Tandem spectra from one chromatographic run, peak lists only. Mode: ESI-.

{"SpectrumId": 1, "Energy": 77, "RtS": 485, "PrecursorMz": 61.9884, "ions": [[45.994, 0.078], [48.067, 0.006], [61.988, 1.000]]}

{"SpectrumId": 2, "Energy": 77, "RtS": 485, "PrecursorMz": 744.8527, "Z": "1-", "ions": [[156.991, 1.000], [168.144, 0.030], [254.969, 0.034], [373.374, 0.026]]}

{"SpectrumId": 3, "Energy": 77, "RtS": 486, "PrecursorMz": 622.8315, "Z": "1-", "ions": [[69.923, 0.093], [132.947, 1.000], [137.173, 0.109], [156.991, 0.358]]}

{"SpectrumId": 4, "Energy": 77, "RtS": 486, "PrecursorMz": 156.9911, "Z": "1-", "ions": [[59.014, 1.000]]}

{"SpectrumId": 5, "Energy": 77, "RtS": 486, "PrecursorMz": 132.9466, "ions": [[57.913, 0.084], [59.014, 1.000], [59.017, 0.125]]}

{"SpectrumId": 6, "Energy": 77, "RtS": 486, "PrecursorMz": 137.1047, "ions": [[49.273, 0.057], [137.105, 1.000]]}

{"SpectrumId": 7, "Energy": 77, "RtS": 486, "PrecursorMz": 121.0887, "ions": [[49.615, 0.074], [99.549, 0.073], [121.089, 1.000]]}

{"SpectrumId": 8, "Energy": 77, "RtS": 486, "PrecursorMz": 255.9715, "ions": [[59.014, 1.000], [60.017, 0.478], [180.950, 0.133], [202.165, 0.158]]}

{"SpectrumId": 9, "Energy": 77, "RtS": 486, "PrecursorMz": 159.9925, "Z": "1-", "ions": [[44.227, 0.083], [46.341, 0.071], [59.014, 0.531], [60.017, 0.466], [61.989, 1.000], [112.675, 0.077]]}

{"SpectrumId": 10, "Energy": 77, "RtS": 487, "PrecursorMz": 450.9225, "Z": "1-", "ions": [[59.014, 1.000], [156.991, 0.406]]}

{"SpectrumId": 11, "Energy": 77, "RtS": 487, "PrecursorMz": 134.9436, "ions": [[59.014, 1.000], [62.960, 0.239], [92.026, 0.417]]}

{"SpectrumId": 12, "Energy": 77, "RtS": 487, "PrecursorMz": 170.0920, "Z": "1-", "ions": [[68.989, 0.172], [72.009, 0.593], [153.066, 1.000], [170.092, 0.543]]}

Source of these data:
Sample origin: Escherichia coli
MS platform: Thermo Orbitrap Exploris 240
Strain: clinical isolate
Material: bacterial cell pellet
Time: 2 h
Treatment: untreated growth control
Data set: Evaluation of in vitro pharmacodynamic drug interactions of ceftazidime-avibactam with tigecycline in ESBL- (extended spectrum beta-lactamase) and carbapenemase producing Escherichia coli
